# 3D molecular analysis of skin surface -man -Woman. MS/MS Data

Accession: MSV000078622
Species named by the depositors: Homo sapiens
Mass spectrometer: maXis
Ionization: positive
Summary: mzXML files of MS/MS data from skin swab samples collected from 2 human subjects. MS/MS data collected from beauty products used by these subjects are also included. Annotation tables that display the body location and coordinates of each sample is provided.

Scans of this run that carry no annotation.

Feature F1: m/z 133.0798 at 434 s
98.0968=70  105.0404=57  105.0547=100  105.0975=16  113.9651=53  115.9599=11  117.0682=57  119.0529=76  131.0573=53  131.1636=53

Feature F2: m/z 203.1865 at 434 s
87.0157=34  93.0645=18  95.0794=22  107.0814=47  108.0928=25  110.0378=20  117.0682=26  119.0812=49  121.0965=27  122.1097=24  133.1055=24  135.1287=22  145.1068=38  147.1152=100  148.1185=27  160.0436=27  161.1299=26  175.0978=5  175.1478=28  181.0106=10  184.1050=29  190.8588=15  190.9248=9  190.9660=13  193.1057=30  200.1197=29  201.1597=17

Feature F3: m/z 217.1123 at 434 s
109.0984=70  175.1513=100  182.0964=74  189.1692=68  200.1169=74  207.0611=74  215.0829=61

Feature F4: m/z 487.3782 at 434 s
156.8850=13  159.1185=16  226.9469=18  239.1386=19  247.2058=16  254.0825=11  257.1880=100  258.1809=17  336.9231=20  362.9290=18  365.1423=16  371.2818=24  372.9016=14  403.1508=24  443.2669=13  448.0851=14  455.2655=14  471.8182=13  472.4495=8  481.4882=8  485.1112=40  485.2791=17

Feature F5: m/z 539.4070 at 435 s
226.9499=13  233.1548=13  247.2089=9  248.8981=7  269.1882=26  270.1902=14  271.2107=12  281.8407=12  285.1743=11  293.0708=8  293.1526=10  293.1870=100  293.9367=9  294.1960=13  303.2439=16  311.2112=18  312.2054=6  346.7861=8  351.1909=10  362.9252=8  392.0063=7  396.4193=7  404.9026=11  457.2716=11  474.9353=10  517.2047=12  518.3638=9  537.2593=13

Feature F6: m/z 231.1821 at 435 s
91.0504=78  98.9678=30  100.0098=100  131.0828=57  144.0016=81  147.1176=71  149.1325=76  173.1286=78  175.1031=27  181.0293=94  184.8969=78  191.1505=68  229.0651=57  229.1975=65

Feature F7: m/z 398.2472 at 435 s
129.0505=29  133.0251=22  149.0237=100  192.1006=23  199.0767=21  200.0972=22  208.0811=22  211.0602=23  211.0948=21  224.0634=21  233.0857=24  233.1183=23  235.0637=21  236.0684=21  236.9620=21  240.1001=87  241.0656=21  241.1069=48  252.0626=22  266.0811=50  268.0934=28  281.0996=27  284.0870=25  304.3051=23  354.1991=28  377.7896=24  378.3235=22  396.2212=22

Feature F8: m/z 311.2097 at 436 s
143.0361=8  201.1654=6  227.0368=4  268.7748=6  269.1551=6  269.1879=100  270.1910=44  271.1925=8  287.1968=28  288.1978=5  289.2038=5  293.1866=6  294.1994=7  296.2096=5  309.1840=8

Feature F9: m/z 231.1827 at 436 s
105.0649=27  129.0641=43  133.0619=73  133.0963=34  143.1766=42  147.0814=39  147.1152=27  157.1008=40  158.9579=26  170.1075=26  175.1109=28  185.1405=36  186.1463=34  187.1521=28  190.1283=28  199.1584=8  200.1253=26  229.1524=23  229.1915=100

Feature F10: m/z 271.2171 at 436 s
91.0542=7  93.0703=10  105.0628=12  123.0791=7  128.0646=10  141.0725=8  144.1019=7  145.1030=8  157.1001=6  158.1211=6  159.1169=8  160.1191=8  173.1312=7  174.1354=7  175.1083=6  175.1478=12  186.0974=6  187.1141=7  189.1254=6  189.1637=11  197.1275=11  201.1287=9  203.1486=9  209.1393=7  213.1643=18  215.1412=7  229.1871=6  269.1883=100

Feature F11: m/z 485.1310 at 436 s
237.1427=59  247.2123=67  249.1461=50  251.2013=100  270.9646=78  288.9196=83  292.0532=62  341.1216=67  386.3030=74  434.2519=26  442.2002=67  447.1378=53  447.8997=47  469.9357=43  481.5450=28  483.3453=72

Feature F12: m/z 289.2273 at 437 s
231.1754=100  232.1783=12

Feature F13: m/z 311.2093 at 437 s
95.0873=8  141.0869=7  150.0624=6  169.1954=4  201.8633=5  247.2061=7  269.1873=100  270.1947=20  287.1985=13  291.6933=7  293.1905=4  309.1267=6  309.1646=4  309.1984=5  309.2439=5

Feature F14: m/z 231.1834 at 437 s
128.0625=56  130.0745=60  132.0838=38  143.0839=50  146.1107=49  147.1130=14  178.0382=65  182.9623=77  186.8803=40  195.1103=68  229.2019=100  229.2491=63

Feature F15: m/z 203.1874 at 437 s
105.0671=20  105.9296=38  119.0813=33  121.0979=73  122.1077=63  123.1190=66  127.9725=61  131.0840=50  133.0988=100  135.1220=62  138.1292=46  144.9992=40  147.1178=84  152.0850=59  161.1205=68  175.1586=69  176.1026=46  184.8890=10  184.9432=60  190.8206=48  193.1115=60  200.1172=61

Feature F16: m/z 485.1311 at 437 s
160.1269=95  192.9401=67  241.2235=91  247.2093=70  249.1433=100  257.1113=60  263.2414=37  288.9234=68  303.9238=65  337.1500=77  337.2962=30  353.2678=70  358.1087=18  363.0242=49  366.1435=23  369.2416=47  427.3226=72  436.8562=49  463.8998=82  483.2719=56

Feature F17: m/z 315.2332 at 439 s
147.1153=60  186.1167=57  245.0801=60  245.1923=33  246.1154=44  248.9360=76  254.1874=90  257.1870=71  262.2833=65  265.1333=64  267.0873=57  272.1679=47  275.7247=31  290.2202=62  313.2075=100  313.3865=47

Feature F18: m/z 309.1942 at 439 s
111.1155=6  151.1025=6  156.9475=7  237.1430=7  253.1891=5  261.0602=5  269.1878=100  270.1945=6  271.2077=7  273.9303=7  275.1864=15  286.1869=8  287.1996=29  288.1966=15  289.2007=8  305.9251=5  307.2281=10

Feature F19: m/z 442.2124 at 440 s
149.0330=70  210.0902=100  233.1155=86  280.0999=81  320.1113=81  387.1252=67  399.2375=79  400.1683=53  400.2400=81  425.2519=98  439.1839=65  440.1310=86

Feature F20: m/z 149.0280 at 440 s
81.0036=34  105.9503=93  106.0606=45  116.9671=34  120.0757=45  121.0252=91  123.0086=16  123.9594=36  131.0635=37  132.0837=100  133.9599=52  134.9601=51  146.9779=44  147.0899=87

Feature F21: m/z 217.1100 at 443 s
91.0543=88  96.9690=100  163.1449=59  177.1605=33  195.9619=67  215.0961=78  215.1075=100

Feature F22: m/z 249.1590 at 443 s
123.0795=4  159.1175=5  173.1312=5  229.1943=11  230.1946=5  247.2053=100

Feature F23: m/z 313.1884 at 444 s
119.0164=24  119.0793=28  130.0769=19  166.1246=21  174.9930=9  201.0531=35  202.0587=31  227.9679=17  229.1917=62  251.1783=37  253.1864=26  257.1833=27  269.1861=32  270.1892=91  271.0633=8  271.2088=37  272.2078=29  287.2015=20  294.0877=7  294.3437=15  295.1874=29  295.8853=29  311.1932=100

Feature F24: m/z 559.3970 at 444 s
220.9653=7  229.1953=7  236.1547=8  256.9649=6  270.0095=9  270.9749=8  271.1681=7  288.9203=7  311.1924=15  311.2491=9  312.1946=7  313.1756=100  313.2708=8  314.1811=43  315.1807=9  326.3544=7  354.2016=9  357.9172=9  397.0506=10  420.2248=8  424.8958=10  425.2856=6  440.8251=9  497.3361=10  501.3021=8  516.8352=7  539.0812=6  557.3527=9

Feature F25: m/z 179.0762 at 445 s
101.9457=8  103.0519=12  104.0642=10  118.0373=20  133.0619=24  134.8472=4  135.0437=9  140.9549=8  143.9949=8  147.1109=11  158.9585=9  161.0585=100  161.8010=4  162.0631=28  164.0411=7  177.1506=13

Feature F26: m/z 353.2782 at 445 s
112.9164=8  122.0574=12  162.0618=15  177.1317=12  179.0649=14  205.1850=11  251.1833=15  255.0009=8  293.1878=14  295.2841=20  311.1546=6  311.2091=13  313.0845=16  313.1788=100  313.2909=17  314.1761=51  314.2968=7  315.1899=15  315.8509=8  328.1472=6  328.8793=10  329.1320=13  331.2983=29  332.3100=27  345.8802=17  349.3123=10  351.2445=7  351.2873=11

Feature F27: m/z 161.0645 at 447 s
89.0379=6  90.0425=13  91.0527=8  101.0417=10  103.0510=7  105.0674=9  106.0630=9  118.0408=72  118.0633=6  118.1368=7  119.0469=14  129.0421=7  130.0703=12  131.0525=5  132.0567=9  133.0634=100  134.0692=5  135.9679=6  145.0735=8  146.0967=9  147.0895=11

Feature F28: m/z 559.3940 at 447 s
87.0272=5  178.8813=16  179.8727=5  181.0542=9  226.9448=12  227.0588=15  269.1849=97  269.2322=10  270.1910=13  270.9723=15  271.2028=30  272.1294=16  287.1964=27  294.9349=14  310.0010=11  313.1780=100  314.1825=35  315.1816=14  331.1869=10  337.1071=12  359.0177=8  364.8777=13  406.7602=13  420.2049=9  518.2527=11  556.8181=15  557.3203=13  557.3790=9

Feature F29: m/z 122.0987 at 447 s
94.0619=5  103.9526=5  105.0816=5  106.0655=7  107.0698=23  120.0760=5  122.0955=100

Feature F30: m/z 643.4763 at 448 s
161.0553=12  217.1079=11  255.2394=12  270.8900=8  270.9785=13  313.1768=100  314.1817=45  315.9713=10  316.1906=13  331.1836=21  349.2003=12  351.2659=15  352.1589=9  353.2659=87  354.2722=33  369.9351=15  372.9147=11  398.2256=10  424.0478=10  430.9057=9  447.8890=13  489.8217=9  510.1776=25  529.3185=9  575.3805=10  597.4383=9  640.3945=9  641.4121=12

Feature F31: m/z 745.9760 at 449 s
242.9208=26  270.9850=51  283.2567=25  299.0016=25  371.1646=28  413.1013=28  455.3131=23  469.1573=23  525.2129=46  538.5878=26  539.3408=26  544.9141=29  597.7692=25  600.3596=62  600.8536=100  601.3616=55  601.8382=31  601.8919=28  602.3509=24  619.9111=34  668.9030=40  679.4009=35  721.0503=31  731.9698=34  734.1085=43  736.0344=46  742.3911=25  744.4326=25

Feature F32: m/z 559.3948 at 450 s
218.9265=4  226.9568=11  229.1323=12  230.8916=9  265.8701=9  267.1727=8  269.1883=41  270.1875=10  271.1995=5  271.8996=7  278.9398=5  287.1903=15  293.9208=10  308.9963=12  311.1933=10  313.1765=100  313.2184=5  314.1802=14  331.1929=4  332.1895=9  357.0335=10  358.9084=11  443.8806=16  466.9359=9  536.4241=6  557.4051=11  557.4380=9

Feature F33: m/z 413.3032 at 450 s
261.1253=62  306.1941=92  345.1998=65  345.7027=19  353.2650=49  372.1849=32  393.1513=100  395.2926=62  407.6998=14  409.2440=48  410.4928=19  411.2269=51  411.3347=54  411.7314=38

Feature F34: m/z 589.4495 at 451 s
135.0022=75  174.0995=70  179.0038=64  233.9982=66  288.9277=59  299.1153=66  300.1072=75  300.1382=53  301.1388=49  315.0100=57  327.2275=74  355.2276=100  363.9207=92  383.8293=62  420.1969=55  430.9141=64  439.8738=47  447.9229=49  452.2117=77  474.9418=98  499.1312=83  499.9272=62  521.1787=68  547.9050=51  570.8268=47  575.9153=30  587.2639=43  587.4809=51

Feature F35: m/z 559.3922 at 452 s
173.0744=27  227.1158=18  269.1857=100  270.1865=27  287.1986=24  293.1914=18  298.9123=19  311.1934=28  313.1774=86  314.1789=43  314.2300=10  314.3041=7  331.1750=25  355.8466=27  443.1936=14  447.2493=23  525.8270=27  529.2454=20  541.3668=23  556.2690=11  557.2222=17  557.2644=14  559.3983=21

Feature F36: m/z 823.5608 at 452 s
226.9473=75  249.9174=62  313.1798=59  356.9059=62  365.1059=78  377.2888=76  395.2928=49  498.8867=43  542.9374=49  591.3698=75  591.8537=44  626.7968=41  673.9043=43  678.9033=54  685.0557=49  692.8480=56  740.0077=46  744.7895=72  754.8312=54  777.3891=56  780.0988=56  804.3033=75  811.2933=100  819.4694=56  820.0220=41  820.9396=60  821.4813=41  821.6696=47

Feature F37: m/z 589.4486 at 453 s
162.9422=100  173.0746=74  248.0150=62  258.0864=47  299.1137=62  303.2247=87  313.1801=53  314.9997=87  329.2480=81  345.2483=51  391.9415=45  397.1983=85  413.1058=47  443.8518=83  454.3344=66  457.1805=60  457.8274=32  514.7893=55  525.3028=57  586.5413=68  587.3319=49

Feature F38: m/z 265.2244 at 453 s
103.0519=25  107.0882=33  112.9695=19  149.1284=36  192.1099=28  205.0771=33  205.1944=40  263.1198=24  263.1940=100

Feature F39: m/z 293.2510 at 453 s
98.0953=15  99.1149=17  115.0943=15  133.0644=42  142.1198=10  146.1137=16  148.1265=8  160.1310=71  161.0588=88  161.1767=12  161.7962=5  162.0640=19  179.0712=100  180.0800=19  182.1269=12  213.1536=12  226.9496=13  251.2436=6  255.2397=13  264.8721=4  273.2119=20  274.2148=12  274.9533=18  280.1778=18  291.1374=18  291.1951=19  291.2296=51

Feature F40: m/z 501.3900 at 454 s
158.9639=48  196.1270=12  226.9480=100  257.1762=53  258.1888=52  263.1102=39  265.9646=61  269.1902=37  288.1710=49  303.1001=42  353.2618=36  362.9008=33  366.9413=43  368.9183=47  388.8711=51  389.8488=54  396.2671=37  432.8665=34  458.9438=22  463.2292=29  481.3862=35  491.4841=20  499.3052=43

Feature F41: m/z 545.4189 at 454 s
135.0000=52  155.0916=66  221.1494=58  237.1043=37  270.9768=100  296.9001=15  311.1973=38  311.3377=16  314.1846=40  329.2410=51  373.2266=42  375.1280=77  375.2474=45  398.8856=51  411.9098=27  457.9000=52  479.1972=30  542.4977=52  543.3035=49

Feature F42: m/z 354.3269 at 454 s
99.0595=57  117.0710=52  132.0866=56  147.0847=43  160.1326=46  288.9213=73  311.2043=62  311.2725=83  312.2056=54  313.1761=54  313.2880=36  331.3050=89  332.3109=100  333.3008=78  348.0937=60  350.3173=89  352.3238=49

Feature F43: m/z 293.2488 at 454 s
99.0615=14  107.0471=17  109.0596=13  119.0449=16  133.0651=22  134.0538=24  140.8512=7  142.1202=20  150.0996=19  158.9639=12  159.0316=12  160.1342=100  161.0573=37  161.1363=16  174.0262=20  175.1436=15  179.0664=14  235.1261=17  273.2157=22  291.1443=23

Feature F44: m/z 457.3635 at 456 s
109.0971=82  149.1335=80  211.9703=96  218.9536=62  255.9335=74  388.8715=96  417.1605=90  420.2010=82  441.4662=58  442.2693=14  443.7854=50  454.3053=100  455.3262=86  455.3620=28

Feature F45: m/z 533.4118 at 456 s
135.0001=10  174.0421=9  269.1858=100  270.1902=31  271.2008=12  273.9779=5  286.1852=10  287.1967=56  288.2025=28  289.1990=7  306.2053=4  315.0036=7  341.1129=4  350.9249=15  358.8151=11  420.4303=5  431.2290=9  441.8174=9  459.1829=8  465.2275=5  486.8461=9  530.2725=10  531.3406=12

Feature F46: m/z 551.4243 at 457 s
149.1346=6  205.1972=10  287.1983=100  288.2003=27  289.2097=6  305.2090=19  306.2091=6

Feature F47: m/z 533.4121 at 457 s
124.1641=5  223.8745=19  226.9515=29  269.1905=100  270.1893=59  270.9695=22  271.2021=24  275.1948=8  285.1797=20  287.1995=51  288.2005=23  305.2035=20  317.2149=21  326.8593=13  350.8692=24  362.9278=14  395.2385=18  429.8586=20  448.6614=15  487.8127=24  492.3322=15  530.2453=20  530.3278=16  530.3965=31  531.2217=24  531.2767=15  531.4373=22

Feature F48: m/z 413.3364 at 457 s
107.0472=100  133.9826=98  149.0194=90  205.0775=88  266.0883=69  291.1664=92  330.9261=85  343.2259=92  351.1861=81  351.3278=25  395.3453=65  411.3412=67  411.4744=56

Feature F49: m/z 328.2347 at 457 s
109.1013=9  126.8883=7  131.1053=6  135.1183=8  149.1321=11  205.1960=11  206.1931=7  206.2132=9  215.9579=8  217.1027=8  227.1764=9  271.2021=6  285.2738=8  286.1887=4  286.2796=7  287.1969=100  288.0633=5  288.1646=6  288.1980=48  288.2491=6  289.1552=6  290.2762=5  297.1612=8  303.2877=7  305.2078=21  306.2104=8  326.2412=6  326.2803=8

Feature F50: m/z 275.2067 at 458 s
125.0747=79  138.9661=40  140.0990=100  157.0556=87  161.1314=72  177.9728=72  203.0932=74  236.0517=23  237.1811=83  257.2435=74  273.0944=66

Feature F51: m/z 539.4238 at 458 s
124.1152=5  135.0071=5  145.1054=5  160.8108=5  173.1376=5  177.9913=5  184.8873=5  206.1987=5  226.9514=6  229.1931=6  258.9249=5  269.9778=5  272.2089=5  275.1987=100  276.2000=32  285.1796=5  287.1993=55  287.2701=5  288.2055=14  289.1990=4  293.2091=4  305.2161=8  320.9147=6  333.9480=5  336.9290=4  371.1693=4  469.0594=5  495.8348=4
